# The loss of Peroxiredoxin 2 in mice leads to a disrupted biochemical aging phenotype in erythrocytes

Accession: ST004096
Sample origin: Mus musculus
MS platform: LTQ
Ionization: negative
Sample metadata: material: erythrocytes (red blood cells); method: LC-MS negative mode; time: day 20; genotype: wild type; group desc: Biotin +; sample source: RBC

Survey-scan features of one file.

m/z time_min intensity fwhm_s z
633.6 4.06 1.0e3 3 -
291.0 4.06 9.7e2 4 -
642.2 4.06 9.6e2 2 -
248.4 4.06 9.6e2 3 -
574.2 4.06 9.5e2 3 -
292.2 4.06 9.3e2 8 -
608.9 4.06 8.9e2 5 -
548.6 4.06 8.9e2 2 -
155.2 4.07 5.2e3 5 -
218.4 4.07 4.4e3 3 -
587.2 4.07 3.8e3 3 -
176.1 4.07 2.8e3 3 -
250.3 4.07 2.3e3 5 -
476.6 4.07 1.8e3 2 -
300.4 4.07 1.8e3 4 -
546.7 4.07 1.6e3 3 -
399.8 4.07 1.5e3 2 -
732.7 4.07 1.4e3 3 -
347.5 4.07 1.4e3 2 -
463.6 4.07 1.3e3 3 -
696.8 4.07 1.1e3 2 -
470.0 4.07 1.1e3 5 -
612.3 4.07 1.1e3 9 -
654.7 4.07 1.1e3 3 -
407.3 4.07 1.0e3 4 -
377.5 4.07 1.0e3 4 -
431.8 4.07 9.9e2 3 -
576.5 4.07 9.7e2 4 -
452.6 4.07 9.5e2 3 -
433.7 4.07 9.2e2 5 -
242.3 4.08 2.8e3 4 -
372.6 4.08 2.0e3 7 -
387.0 4.08 1.7e3 5 -
500.7 4.08 1.6e3 6 -
424.4 4.08 1.5e3 3 -
391.2 4.08 9.7e2 4 -
316.5 4.09 3.0e3 13 -
261.2 4.09 2.6e3 5 -
194.2 4.09 1.6e3 8 -
624.3 4.09 1.2e3 4 -
464.5 4.09 9.4e2 3 -
479.5 4.09 9.1e2 9 -
604.2 4.09 2.2e3 4 -
267.2 4.09 1.7e3 21 -
413.9 4.09 1.2e3 7 -
301.5 4.09 1.2e3 4 -
451.6 4.09 1.2e3 4 -
367.1 4.09 1.1e3 3 -
339.5 4.09 1.1e3 1 -
425.0 4.09 1.1e3 5 -
421.4 4.09 9.4e2 9 -
419.0 4.09 8.9e2 5 -
170.2 4.10 2.8e3 4 -
532.7 4.10 1.6e3 4 -
371.0 4.10 1.6e3 3 -
268.3 4.10 1.6e3 3 -
300.9 4.10 1.3e3 2 -
399.1 4.10 1.2e3 2 -
335.8 4.10 9.9e2 11 -
519.2 4.10 9.3e2 4 -
357.1 4.11 2.1e3 5 1
400.6 4.11 2.1e3 5 -
476.1 4.11 1.2e3 2 -
608.2 4.11 1.1e3 9 -
587.7 4.12 8.2e3 2 -
260.2 4.12 1.5e3 2 -
193.3 4.12 1.1e3 3 -
274.5 4.12 1.6e3 3 -
443.3 4.12 1.1e3 1 -
340.4 4.12 9.8e2 4 -
427.2 4.12 9.2e2 4 -
293.2 4.13 1.6e3 7 -
648.2 4.13 1.4e3 3 -
633.9 4.13 1.1e3 4 -
516.5 4.13 1.0e3 2 -
281.2 4.14 9.6e3 4 -
328.8 4.14 2.3e3 5 -
364.9 4.14 1.5e3 5 -
480.4 4.14 1.3e3 5 -
543.0 4.14 9.8e2 5 -
251.4 4.14 9.3e2 3 -
547.7 4.14 8.9e2 6 -
343.0 4.15 1.7e3 7 -
561.4 4.15 1.1e3 3 -
381.2 4.15 9.2e2 5 -
417.7 4.15 1.4e3 2 -
280.3 4.15 1.1e3 10 -
554.1 4.15 1.1e3 3 -
315.1 4.16 2.0e3 5 -
376.9 4.16 1.4e3 3 -
363.1 4.16 1.3e3 4 -
341.1 4.16 1.3e3 9 -
294.1 4.16 1.2e3 5 -
496.8 4.16 1.0e3 7 -
514.3 4.16 9.9e2 3 -
302.6 4.16 8.9e2 3 -
312.5 4.17 3.8e3 8 -
162.2 4.17 3.6e3 8 -
378.8 4.17 1.4e3 3 -
493.8 4.17 1.4e3 3 -
